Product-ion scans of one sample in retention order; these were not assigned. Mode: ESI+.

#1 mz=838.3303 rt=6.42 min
m/z | I
:-: | :-:
294.095 | 100
337.139 | 69
178.084 | 42
294.136 | 35
338.144 | 34
293.150 | 32
249.159 | 29
295.099 | 25
185.105 | 20
180.100 | 19
276.105 | 15
283.106 | 14
144.077 | 13
146.031 | 13
431.112 | 13
208.135 | 12
222.111 | 12
246.118 | 12
293.724 | 12
121.967 | 11
148.085 | 11
410.188 | 11

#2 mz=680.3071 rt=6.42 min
m/z | I
:-: | :-:
252.087 | 100
254.103 | 50
268.117 | 21
190.088 | 19
222.081 | 16
152.029 | 11
280.118 | 11
247.125 | 10
255.105 | 9
184.125 | 9
284.111 | 8
164.076 | 8
185.109 | 8
114.104 | 7
637.334 | 7
166.827 | 7
557.279 | 7
214.806 | 7
180.102 | 7
204.101 | 7
294.106 | 7
251.979 | 6

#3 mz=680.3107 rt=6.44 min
m/z | I
:-: | :-:
252.087 | 100
254.104 | 21
222.076 | 18
253.089 | 16
204.067 | 14
236.089 | 10
190.083 | 7
268.117 | 7
191.090 | 7
240.130 | 6
164.075 | 6
266.109 | 6
294.096 | 5
255.107 | 5
208.097 | 5
152.813 | 4
199.228 | 4
222.105 | 4
281.119 | 4
169.100 | 4
242.755 | 4
567.631 | 4

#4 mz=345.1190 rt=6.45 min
m/z | I
:-: | :-:
257.107 | 100
256.097 | 34
258.116 | 30
315.114 | 26
272.092 | 26
313.096 | 23
249.135 | 21
285.098 | 19
245.101 | 18
243.085 | 16
259.123 | 16
317.131 | 16
299.084 | 14
289.129 | 13
146.060 | 12
287.122 | 12
269.113 | 11
288.116 | 11
306.119 | 11
319.313 | 11
142.075 | 10
319.104 | 10

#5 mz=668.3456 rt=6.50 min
m/z | I
:-: | :-:
240.123 | 100
241.127 | 21
210.114 | 16
196.094 | 16
266.096 | 9
236.096 | 7
208.098 | 7
234.231 | 6
601.738 | 6
404.200 | 6
104.101 | 5
285.006 | 5
139.061 | 5
196.013 | 5
270.119 | 5
420.874 | 5
236.797 | 5
250.175 | 5
376.142 | 5
209.093 | 5
234.298 | 5
285.107 | 5

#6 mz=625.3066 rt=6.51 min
m/z | I
:-: | :-:
196.096 | 100
166.086 | 49
240.126 | 45
179.072 | 41
243.120 | 40
229.106 | 35
139.042 | 33
211.099 | 31
144.084 | 25
197.097 | 24
161.060 | 22
222.112 | 22
369.186 | 21
254.140 | 21
224.108 | 20
401.195 | 20
223.117 | 19
402.209 | 18
258.128 | 17
167.072 | 17
352.159 | 16
366.181 | 16

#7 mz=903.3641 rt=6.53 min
m/z | I
:-: | :-:
409.137 | 100
391.125 | 85
741.321 | 72
240.123 | 37
410.145 | 28
359.099 | 28
742.325 | 27
289.062 | 26
377.113 | 21
339.097 | 21
392.130 | 19
180.103 | 17
903.363 | 17
373.120 | 16
743.338 | 16
364.129 | 15
144.082 | 14
171.140 | 13
228.964 | 13
307.070 | 13
241.126 | 12
341.060 | 12

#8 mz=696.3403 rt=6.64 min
m/z | I
:-: | :-:
268.117 | 100
293.111 | 24
337.137 | 24
294.102 | 22
266.098 | 21
222.075 | 20
269.123 | 19
336.154 | 17
238.107 | 14
270.122 | 13
237.094 | 13
311.129 | 12
178.089 | 11
267.106 | 11
292.168 | 10
319.124 | 9
297.111 | 9
415.652 | 8
208.090 | 7
222.105 | 7
223.077 | 7
231.120 | 7

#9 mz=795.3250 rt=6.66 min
m/z | I
:-: | :-:
236.092 | 100
164.071 | 22
238.107 | 17
381.179 | 17
250.103 | 13
236.051 | 13
194.115 | 12
763.311 | 12
499.175 | 11
238.082 | 9
732.267 | 9
108.082 | 9
152.069 | 9
166.085 | 8
252.090 | 8
236.883 | 8
465.200 | 8
404.152 | 8
206.028 | 8
207.820 | 8
381.115 | 8
767.214 | 8

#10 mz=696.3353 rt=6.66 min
m/z | I
:-: | :-:
268.117 | 100
269.122 | 28
294.097 | 27
267.103 | 25
296.110 | 18
222.077 | 18
238.108 | 15
280.083 | 14
266.105 | 13
351.157 | 13
337.171 | 13
178.086 | 13
336.154 | 12
236.089 | 12
312.115 | 12
240.123 | 12
279.100 | 11
165.086 | 11
311.117 | 10
204.074 | 10
260.084 | 10
197.116 | 9

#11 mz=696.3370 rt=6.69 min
m/z | I
:-: | :-:
268.117 | 100
294.106 | 22
192.101 | 19
266.099 | 16
222.074 | 16
164.071 | 16
282.107 | 15
280.119 | 15
279.100 | 15
338.140 | 14
237.124 | 14
270.098 | 14
293.168 | 14
240.121 | 13
238.112 | 12
271.138 | 12
293.109 | 12
182.092 | 10
224.108 | 10
298.119 | 10
163.108 | 10
204.067 | 10

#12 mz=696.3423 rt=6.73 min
m/z | I
:-: | :-:
268.117 | 100
294.094 | 34
266.099 | 30
269.120 | 23
293.144 | 17
222.076 | 16
164.071 | 13
270.134 | 13
293.108 | 13
337.145 | 12
208.102 | 12
237.128 | 12
280.115 | 11
352.141 | 11
238.102 | 11
222.108 | 10
236.102 | 9
152.101 | 9
354.185 | 9
198.126 | 8
445.117 | 8
278.133 | 8

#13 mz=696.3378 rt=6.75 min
m/z | I
:-: | :-:
268.116 | 100
294.098 | 24
222.074 | 18
337.138 | 18
269.123 | 15
279.099 | 12
312.102 | 12
276.089 | 11
293.120 | 11
282.129 | 10
336.160 | 9
352.144 | 9
267.115 | 9
327.034 | 8
266.101 | 8
316.074 | 8
167.092 | 7
145.089 | 7
207.926 | 7
323.173 | 7
562.115 | 7
544.703 | 7

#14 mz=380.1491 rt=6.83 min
m/z | I
:-: | :-:
144.082 | 100
372.146 | 87
145.081 | 16
170.095 | 16
143.074 | 15
353.133 | 13
357.152 | 12
342.140 | 12
272.283 | 11
278.117 | 11
331.114 | 11
117.070 | 10
119.081 | 10
198.115 | 10
235.083 | 10
132.052 | 10
272.125 | 10
331.225 | 10
362.136 | 10
373.157 | 10
138.045 | 10
140.042 | 10

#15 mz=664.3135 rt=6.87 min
m/z | I
:-: | :-:
236.091 | 100
237.100 | 24
208.096 | 21
250.107 | 16
252.092 | 14
293.157 | 13
126.025 | 13
170.095 | 13
107.885 | 12
270.085 | 12
280.115 | 12
113.951 | 11
195.003 | 11
255.079 | 11
355.152 | 11
204.067 | 10
266.099 | 10
196.087 | 10
185.123 | 10
531.210 | 10
309.138 | 10
237.852 | 10

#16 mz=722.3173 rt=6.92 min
m/z | I
:-: | :-:
294.100 | 100
164.071 | 48
296.112 | 40
351.156 | 38
308.113 | 32
295.097 | 31
166.089 | 17
178.088 | 16
352.160 | 14
132.041 | 13
307.158 | 13
221.127 | 12
130.066 | 11
310.124 | 11
254.141 | 10
217.232 | 10
336.152 | 9
646.291 | 9
210.116 | 9
131.037 | 9
309.116 | 9
302.854 | 8

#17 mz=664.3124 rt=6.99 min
m/z | I
:-: | :-:
236.092 | 100
293.150 | 22
250.107 | 19
222.109 | 16
266.103 | 15
237.094 | 12
164.070 | 12
272.142 | 11
249.125 | 10
222.081 | 9
240.121 | 9
146.059 | 9
307.146 | 9
209.079 | 9
281.109 | 9
282.091 | 9
496.679 | 8
237.137 | 8
204.089 | 7
254.151 | 7
289.076 | 7
144.082 | 7

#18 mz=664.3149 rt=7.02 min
m/z | I
:-: | :-:
236.092 | 100
237.094 | 14
293.152 | 14
268.119 | 12
222.079 | 12
250.108 | 11
266.104 | 11
294.168 | 8
240.124 | 7
309.148 | 7
120.004 | 7
113.843 | 6
164.070 | 6
538.219 | 6
422.137 | 5
464.119 | 5
391.138 | 5
141.054 | 5
281.112 | 5
166.090 | 5
170.098 | 5
267.095 | 5

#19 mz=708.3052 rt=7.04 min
m/z | I
:-: | :-:
308.113 | 100
282.133 | 56
280.120 | 50
351.155 | 43
296.111 | 29
178.088 | 27
326.124 | 26
309.117 | 25
294.095 | 23
307.170 | 23
352.155 | 23
310.118 | 19
166.087 | 18
312.108 | 18
223.144 | 17
179.092 | 16
236.090 | 12
217.138 | 11
337.162 | 11
162.095 | 10
221.128 | 10
324.124 | 10

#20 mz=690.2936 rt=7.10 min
m/z | I
:-: | :-:
294.097 | 100
308.113 | 47
164.070 | 42
178.088 | 29
351.153 | 20
165.068 | 15
307.163 | 15
211.095 | 15
152.072 | 14
296.114 | 13
295.098 | 11
308.161 | 11
223.145 | 10
282.098 | 8
297.115 | 8
309.122 | 8
506.241 | 8
208.092 | 7
236.095 | 7
220.107 | 7
182.101 | 7
250.103 | 7

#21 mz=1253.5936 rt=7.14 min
m/z | I
:-: | :-:
643.322 | 100
243.123 | 58
644.323 | 37
244.125 | 22
611.300 | 21
645.356 | 16
211.097 | 12
645.313 | 11
601.266 | 11
763.318 | 10
210.925 | 9
401.213 | 9
232.988 | 9
300.200 | 9
371.195 | 9
561.274 | 9
261.730 | 8
244.771 | 8
315.148 | 8
141.057 | 8
123.045 | 8
134.999 | 8

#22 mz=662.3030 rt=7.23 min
m/z | I
:-: | :-:
236.092 | 100
266.099 | 90
268.118 | 32
307.165 | 26
222.075 | 23
250.107 | 23
267.098 | 21
280.117 | 21
261.157 | 18
237.096 | 16
213.104 | 16
224.130 | 15
208.097 | 14
291.155 | 14
164.067 | 14
323.156 | 13
218.079 | 13
293.135 | 12
207.109 | 12
361.171 | 12
179.214 | 11
272.148 | 11

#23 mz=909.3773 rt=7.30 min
m/z | I
:-: | :-:
408.193 | 100
221.129 | 90
188.071 | 83
178.087 | 51
409.195 | 30
364.199 | 28
146.060 | 25
365.149 | 23
185.111 | 19
367.143 | 19
189.074 | 17
166.084 | 16
144.080 | 13
222.131 | 13
909.387 | 11
293.129 | 11
354.159 | 11
322.142 | 10
353.150 | 9
410.201 | 9
347.126 | 9
190.074 | 8

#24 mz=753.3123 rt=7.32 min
m/z | I
:-: | :-:
409.139 | 100
391.130 | 90
377.113 | 41
410.139 | 27
165.054 | 25
359.096 | 21
392.139 | 18
240.124 | 17
378.108 | 16
313.096 | 16
180.102 | 15
289.057 | 14
228.089 | 14
363.137 | 14
222.114 | 13
331.101 | 13
411.142 | 13
623.273 | 12
216.997 | 12
379.144 | 12
321.091 | 12
226.085 | 11

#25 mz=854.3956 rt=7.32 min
m/z | I
:-: | :-:
278.139 | 100
321.179 | 99
322.185 | 41
277.190 | 40
279.143 | 36
178.087 | 18
192.176 | 12
296.093 | 12
208.133 | 12
335.204 | 12
201.979 | 12
234.156 | 10
201.222 | 10
136.069 | 10
323.190 | 10
164.075 | 9
216.148 | 9
266.142 | 9
275.263 | 9
311.238 | 9
425.181 | 8
779.412 | 8

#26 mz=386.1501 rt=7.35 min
m/z | I
:-: | :-:
144.081 | 100
171.091 | 32
272.096 | 15
158.094 | 10
261.063 | 10
181.074 | 10
226.072 | 10
321.094 | 10
220.769 | 9
252.103 | 9
322.097 | 8
360.128 | 8
284.104 | 8
172.097 | 8
212.068 | 8
249.741 | 8
307.059 | 7
240.104 | 7
352.119 | 7
300.103 | 7
250.084 | 7
139.005 | 7

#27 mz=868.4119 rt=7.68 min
m/z | I
:-: | :-:
335.196 | 100
292.152 | 81
144.081 | 67
307.145 | 54
336.200 | 46
293.155 | 22
308.149 | 21
310.169 | 21
291.206 | 20
178.087 | 18
337.199 | 18
146.060 | 18
280.151 | 16
292.208 | 14
324.180 | 13
837.388 | 13
836.402 | 12
696.285 | 12
143.080 | 11
185.115 | 10
229.993 | 10
577.288 | 10

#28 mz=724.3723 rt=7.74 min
m/z | I
:-: | :-:
296.149 | 100
297.152 | 19
196.096 | 18
166.086 | 8
310.132 | 8
266.145 | 8
349.146 | 8
294.096 | 8
308.110 | 8
307.158 | 7
178.080 | 6
229.091 | 6
362.231 | 6
213.124 | 5
247.801 | 5
266.312 | 5
277.132 | 5
296.098 | 5
351.206 | 5
236.103 | 5
164.075 | 5
181.794 | 5

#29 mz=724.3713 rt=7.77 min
m/z | I
:-: | :-:
296.149 | 100
196.097 | 21
297.154 | 19
178.086 | 14
164.072 | 13
266.141 | 11
294.091 | 11
264.089 | 10
308.111 | 10
457.675 | 10
423.217 | 9
355.140 | 9
222.111 | 9
242.110 | 9
638.626 | 8
170.099 | 8
249.955 | 8
278.157 | 8
298.149 | 8
292.906 | 7
381.802 | 7
166.085 | 7

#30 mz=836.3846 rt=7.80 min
m/z | I
:-: | :-:
278.139 | 100
164.071 | 25
279.145 | 11
280.155 | 11
420.269 | 8
236.167 | 7
377.223 | 6
557.244 | 6
792.387 | 5
458.278 | 5
307.152 | 4
407.180 | 4
483.440 | 4
561.309 | 4
292.164 | 3
553.499 | 3
237.162 | 3
456.412 | 3
362.926 | 3
528.287 | 3
243.142 | 3
250.138 | 3

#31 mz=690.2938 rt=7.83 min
m/z | I
:-: | :-:
308.112 | 100
351.155 | 50
178.087 | 49
223.145 | 43
307.159 | 32
164.074 | 25
308.166 | 25
352.156 | 23
296.150 | 22
264.118 | 22
309.114 | 20
278.135 | 16
221.127 | 14
321.173 | 14
204.792 | 13
308.074 | 12
279.150 | 11
417.472 | 11
239.984 | 10
152.068 | 10
290.917 | 10
131.034 | 10

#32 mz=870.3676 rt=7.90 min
m/z | I
:-: | :-:
312.123 | 100
313.127 | 16
164.070 | 15
178.087 | 11
314.138 | 11
338.148 | 11
207.140 | 8
236.173 | 8
268.310 | 8
297.159 | 8
149.054 | 8
233.136 | 8
306.923 | 8
491.225 | 8
170.098 | 7
309.030 | 7
103.055 | 7
454.225 | 7
347.144 | 7
291.046 | 7
326.137 | 7
170.849 | 7

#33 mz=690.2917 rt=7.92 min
m/z | I
:-: | :-:
264.125 | 100
296.115 | 46
351.155 | 39
308.114 | 36
164.070 | 25
166.086 | 22
178.086 | 18
352.155 | 17
265.127 | 16
381.179 | 15
180.102 | 12
275.139 | 11
236.090 | 10
278.142 | 10
252.117 | 10
307.163 | 9
276.139 | 9
150.109 | 8
321.184 | 8
390.832 | 8
556.232 | 7
191.129 | 7

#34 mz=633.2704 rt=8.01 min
m/z | I
:-: | :-:
601.251 | 100
569.226 | 62
230.080 | 57
262.106 | 38
633.277 | 38
602.253 | 33
570.234 | 29
211.093 | 23
293.159 | 22
208.096 | 19
499.182 | 19
402.210 | 18
417.178 | 16
603.255 | 15
231.090 | 14
459.220 | 13
349.153 | 13
187.036 | 13
477.233 | 13
212.097 | 12
551.194 | 12
232.095 | 12

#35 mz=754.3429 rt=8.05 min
m/z | I
:-: | :-:
351.156 | 100
308.112 | 98
178.086 | 45
223.147 | 40
296.113 | 25
309.113 | 22
307.173 | 20
310.124 | 19
321.186 | 17
221.130 | 16
352.160 | 14
478.738 | 12
152.075 | 11
166.086 | 11
383.676 | 11
211.135 | 11
435.341 | 11
108.080 | 10
238.122 | 10
117.857 | 10
159.066 | 10
354.170 | 10

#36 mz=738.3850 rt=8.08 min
m/z | I
:-: | :-:
310.165 | 100
294.096 | 23
196.098 | 18
337.139 | 15
311.164 | 13
222.112 | 10
154.084 | 10
280.153 | 10
459.186 | 8
179.072 | 6
309.954 | 6
287.158 | 6
250.112 | 6
144.075 | 6
352.146 | 6
176.067 | 6
295.105 | 6
436.135 | 6
137.986 | 5
208.102 | 5
221.068 | 5
514.224 | 5

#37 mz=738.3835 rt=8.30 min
m/z | I
:-: | :-:
310.165 | 100
311.168 | 26
196.097 | 15
136.159 | 8
508.790 | 8
240.127 | 8
134.036 | 7
211.102 | 7
486.819 | 7
312.271 | 6
132.043 | 6
166.074 | 6
309.982 | 6
477.210 | 6
145.082 | 6
184.917 | 6
257.711 | 6
267.073 | 5
282.141 | 5
289.127 | 5
170.095 | 5
176.924 | 5

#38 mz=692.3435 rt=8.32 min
m/z | I
:-: | :-:
264.122 | 100
321.178 | 33
278.140 | 31
266.129 | 23
164.071 | 20
265.129 | 16
267.154 | 12
335.194 | 12
310.163 | 11
270.165 | 10
342.012 | 9
220.127 | 8
280.133 | 8
311.132 | 8
159.091 | 8
234.147 | 8
280.160 | 8
398.379 | 8
246.990 | 8
289.188 | 8
144.081 | 8
166.087 | 8

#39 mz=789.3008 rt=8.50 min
m/z | I
:-: | :-:
465.199 | 100
789.300 | 44
466.201 | 40
421.214 | 28
701.334 | 23
325.121 | 21
757.293 | 19
702.346 | 17
422.209 | 15
669.302 | 15
326.117 | 14
188.072 | 13
281.132 | 11
745.319 | 11
421.166 | 10
297.120 | 9
392.139 | 9
670.316 | 9
363.171 | 9
685.318 | 9
253.105 | 8
351.131 | 8

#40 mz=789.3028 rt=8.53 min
m/z | I
:-: | :-:
465.202 | 100
466.207 | 57
789.311 | 42
421.210 | 18
702.329 | 16
701.337 | 15
757.299 | 15
263.080 | 13
265.096 | 13
325.121 | 13
467.201 | 13
419.195 | 12
188.067 | 10
363.177 | 9
387.173 | 9
390.186 | 8
326.123 | 8
746.333 | 7
167.950 | 7
281.124 | 7
510.241 | 7
169.073 | 7

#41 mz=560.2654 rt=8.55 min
m/z | I
:-: | :-:
166.087 | 100
252.102 | 18
208.093 | 13
167.084 | 11
191.066 | 11
352.155 | 10
363.166 | 10
364.169 | 10
144.081 | 8
367.162 | 8
138.040 | 8
251.007 | 8
186.113 | 8
354.162 | 8
151.074 | 8
159.054 | 8
206.102 | 8
211.034 | 8
257.082 | 8
194.123 | 7
237.073 | 7
157.097 | 7

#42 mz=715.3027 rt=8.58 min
m/z | I
:-: | :-:
349.155 | 100
587.264 | 57
209.106 | 32
350.159 | 24
588.263 | 22
417.183 | 13
210.111 | 10
589.274 | 8
239.118 | 8
144.081 | 7
165.054 | 7
249.141 | 7
185.105 | 5
290.130 | 5
317.132 | 5
415.188 | 5
614.292 | 5
246.146 | 5
289.131 | 5
613.266 | 4
318.128 | 4
221.105 | 4

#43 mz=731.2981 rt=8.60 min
m/z | I
:-: | :-:
451.184 | 100
452.188 | 32
731.303 | 26
281.130 | 20
144.082 | 17
279.111 | 16
433.172 | 12
282.139 | 12
307.154 | 10
235.950 | 9
297.127 | 9
453.194 | 9
206.090 | 8
280.123 | 8
261.096 | 8
581.813 | 7
392.214 | 7
265.127 | 7
261.108 | 7
455.129 | 7
335.153 | 7
679.031 | 7

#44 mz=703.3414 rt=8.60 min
m/z | I
:-: | :-:
278.137 | 100
144.080 | 51
335.199 | 28
279.145 | 23
280.158 | 22
292.161 | 16
307.143 | 16
291.205 | 16
164.070 | 15
293.160 | 13
461.088 | 13
389.927 | 12
323.183 | 11
166.093 | 11
308.150 | 11
492.139 | 11
204.087 | 11
115.035 | 10
258.136 | 10
122.992 | 10
240.024 | 10
445.218 | 10

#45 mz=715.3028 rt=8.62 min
m/z | I
:-: | :-:
349.154 | 100
587.262 | 56
350.154 | 39
209.108 | 30
588.270 | 24
317.124 | 20
239.120 | 20
417.180 | 17
418.192 | 15
185.107 | 15
589.272 | 15
144.078 | 14
613.294 | 12
586.159 | 11
379.163 | 10
498.939 | 10
347.153 | 10
440.013 | 9
322.293 | 9
228.122 | 9
443.216 | 9
224.135 | 9

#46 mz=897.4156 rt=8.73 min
m/z | I
:-: | :-:
364.204 | 100
144.081 | 96
321.160 | 33
145.085 | 27
365.203 | 23
221.128 | 23
309.160 | 21
381.177 | 17
322.156 | 14
178.087 | 13
310.150 | 11
117.068 | 11
382.192 | 10
185.107 | 10
340.156 | 10
866.389 | 8
137.099 | 8
142.065 | 7
707.087 | 7
179.099 | 7
139.037 | 7
115.011 | 7

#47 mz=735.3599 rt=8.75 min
m/z | I
:-: | :-:
144.081 | 100
307.142 | 49
309.162 | 13
308.147 | 13
164.073 | 11
144.113 | 10
164.024 | 10
350.210 | 9
592.293 | 9
475.186 | 9
97.050 | 9
128.067 | 9
138.012 | 8
166.113 | 8
222.117 | 8
300.167 | 8
310.161 | 8
143.102 | 8
220.092 | 7
662.361 | 7
733.371 | 7
384.835 | 7

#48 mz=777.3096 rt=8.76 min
m/z | I
:-: | :-:
417.177 | 100
777.320 | 44
188.071 | 30
418.182 | 28
401.182 | 25
545.227 | 23
244.095 | 19
222.113 | 18
513.197 | 11
178.088 | 9
351.130 | 9
146.062 | 9
403.167 | 9
221.127 | 9
408.191 | 7
514.206 | 7
546.225 | 7
615.265 | 6
245.100 | 6
419.190 | 6
352.148 | 6
481.171 | 5

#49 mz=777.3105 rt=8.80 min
m/z | I
:-: | :-:
417.179 | 100
188.069 | 58
777.321 | 44
418.184 | 43
244.093 | 33
401.185 | 30
545.223 | 25
146.059 | 22
222.116 | 21
402.187 | 16
615.263 | 16
403.165 | 15
514.207 | 14
481.170 | 14
513.192 | 14
408.193 | 12
419.186 | 12
221.126 | 12
166.086 | 11
363.172 | 11
546.224 | 11
154.086 | 9

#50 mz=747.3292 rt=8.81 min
m/z | I
:-: | :-:
188.071 | 100
144.082 | 41
221.129 | 28
421.214 | 23
146.060 | 21
352.154 | 21
351.133 | 19
422.214 | 18
350.157 | 18
222.115 | 17
307.145 | 17
143.073 | 15
408.186 | 15
745.312 | 14
747.324 | 12
189.076 | 12
130.065 | 11
353.148 | 11
211.097 | 11
363.165 | 11
221.105 | 10
703.359 | 10

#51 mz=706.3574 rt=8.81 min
m/z | I
:-: | :-:
278.138 | 100
307.143 | 20
335.197 | 20
144.080 | 17
292.155 | 16
279.141 | 16
164.070 | 15
484.221 | 13
262.108 | 8
145.084 | 8
166.085 | 7
260.004 | 7
486.234 | 6
187.073 | 6
260.850 | 6
269.175 | 6
201.994 | 6
311.150 | 6
308.146 | 6
235.164 | 5
310.166 | 5
312.116 | 5

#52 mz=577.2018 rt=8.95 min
m/z | I
:-: | :-:
501.192 | 100
247.084 | 91
545.182 | 87
546.186 | 66
275.118 | 64
502.197 | 53
351.134 | 52
274.096 | 50
169.078 | 50
527.168 | 48
181.081 | 38
182.085 | 37
275.075 | 36
214.079 | 33
247.119 | 33
291.110 | 28
194.097 | 27
219.093 | 27
320.102 | 26
440.177 | 23
105.034 | 21
248.093 | 21

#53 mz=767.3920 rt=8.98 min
m/z | I
:-: | :-:
144.080 | 100
339.170 | 76
340.173 | 26
145.083 | 19
146.072 | 11
353.168 | 11
456.289 | 11
286.298 | 11
196.097 | 11
354.192 | 11
524.069 | 10
289.920 | 10
147.091 | 10
421.210 | 10
102.042 | 10
764.311 | 10
614.480 | 9
171.109 | 9
250.075 | 9
661.143 | 9
763.976 | 9
375.132 | 9

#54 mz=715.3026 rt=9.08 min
m/z | I
:-: | :-:
433.176 | 100
434.178 | 26
713.292 | 15
435.196 | 13
349.156 | 13
405.178 | 9
436.191 | 9
281.130 | 8
431.146 | 8
263.149 | 7
347.141 | 7
109.902 | 7
669.516 | 7
349.057 | 6
385.894 | 6
211.089 | 6
547.661 | 6
175.044 | 6
316.117 | 6
335.128 | 6
265.099 | 6
431.176 | 6

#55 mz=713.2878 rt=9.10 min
m/z | I
:-: | :-:
433.175 | 100
434.178 | 23
713.296 | 13
435.184 | 9
281.124 | 7
289.132 | 5
361.156 | 5
286.123 | 4
559.914 | 4
264.091 | 4
348.139 | 4
403.081 | 4
477.872 | 4
408.988 | 4
182.083 | 4
221.111 | 4
329.125 | 4
433.006 | 4
256.307 | 3
320.185 | 3
436.187 | 3
252.931 | 3

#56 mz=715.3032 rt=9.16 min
m/z | I
:-: | :-:
435.192 | 100
281.129 | 34
436.197 | 27
349.153 | 23
715.312 | 19
282.134 | 11
263.120 | 9
437.198 | 9
221.109 | 7
317.130 | 5
292.134 | 4
433.174 | 4
587.273 | 4
279.111 | 4
144.080 | 4
283.135 | 4
208.097 | 4
347.132 | 3
350.157 | 3
225.045 | 3
318.137 | 3
434.174 | 3

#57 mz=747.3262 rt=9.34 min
m/z | I
:-: | :-:
287.118 | 100
457.202 | 76
288.123 | 60
747.332 | 59
458.202 | 51
144.080 | 37
349.157 | 33
436.191 | 28
395.156 | 26
435.191 | 26
263.123 | 24
745.323 | 24
281.130 | 23
166.085 | 22
376.163 | 20
352.158 | 19
188.071 | 18
363.132 | 18
351.162 | 17
279.108 | 17
585.246 | 17
559.236 | 16

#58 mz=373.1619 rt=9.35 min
m/z | I
:-: | :-:
144.081 | 100
143.072 | 19
357.156 | 17
271.118 | 14
266.105 | 11
357.703 | 9
371.177 | 8
314.120 | 8
358.159 | 8
226.942 | 8
158.086 | 8
228.904 | 8
319.110 | 7
261.093 | 7
363.148 | 7
204.960 | 7
210.098 | 7
102.951 | 6
264.141 | 6
131.050 | 6
282.134 | 6
342.123 | 6

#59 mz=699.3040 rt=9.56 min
m/z | I
:-: | :-:
144.080 | 100
281.128 | 40
263.159 | 24
307.140 | 19
305.141 | 17
222.114 | 15
667.276 | 13
171.092 | 13
381.175 | 13
309.153 | 12
445.177 | 12
571.275 | 12
146.062 | 12
292.123 | 11
352.147 | 11
422.217 | 11
351.171 | 11
261.150 | 10
287.098 | 10
385.155 | 10
421.203 | 10
143.078 | 10

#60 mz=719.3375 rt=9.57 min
m/z | I
:-: | :-:
281.128 | 100
687.320 | 36
395.191 | 23
688.322 | 21
282.130 | 21
145.082 | 17
267.109 | 16
719.333 | 15
144.084 | 11
268.110 | 10
170.098 | 10
363.160 | 10
236.132 | 9
701.326 | 9
250.140 | 9
284.127 | 9
396.811 | 9
655.291 | 9
124.149 | 9
364.201 | 9
250.862 | 8
156.088 | 8

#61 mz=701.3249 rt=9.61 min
m/z | I
:-: | :-:
701.331 | 100
144.081 | 44
419.196 | 35
251.158 | 30
421.210 | 30
281.128 | 29
263.155 | 18
447.188 | 18
282.129 | 15
249.139 | 14
277.170 | 14
349.154 | 13
420.204 | 13
265.133 | 12
170.098 | 12
275.153 | 12
403.168 | 11
221.107 | 11
351.173 | 11
309.168 | 10
305.131 | 10
247.124 | 10

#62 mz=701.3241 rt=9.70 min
m/z | I
:-: | :-:
281.129 | 100
144.081 | 48
421.213 | 44
282.134 | 34
701.329 | 26
419.199 | 20
279.115 | 19
251.148 | 13
423.223 | 12
249.100 | 11
669.304 | 11
307.147 | 11
319.182 | 10
171.100 | 10
422.218 | 10
377.192 | 9
250.142 | 9
670.312 | 8
170.102 | 8
317.169 | 8
345.150 | 8
413.310 | 7

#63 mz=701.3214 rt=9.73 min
m/z | I
:-: | :-:
421.211 | 100
144.081 | 69
701.324 | 47
281.127 | 47
422.208 | 38
364.199 | 18
178.091 | 17
307.147 | 17
363.176 | 15
179.091 | 14
210.110 | 13
308.152 | 12
221.104 | 12
279.113 | 11
377.197 | 11
197.124 | 11
321.159 | 11
465.230 | 11
265.098 | 11
309.159 | 11
221.134 | 10
381.182 | 10

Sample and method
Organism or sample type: Psychotria acuminata
Instrument: impact
Preparation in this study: Plant extracts analysed at 10x, 20x or 100x dilution by LC-MS/MS on a Bruker impact QTOF.
This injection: dose: 100x dilution; material: plant extract
Dataset: Psychotria Plant Extracts
Keywords: Psychotria, Plant
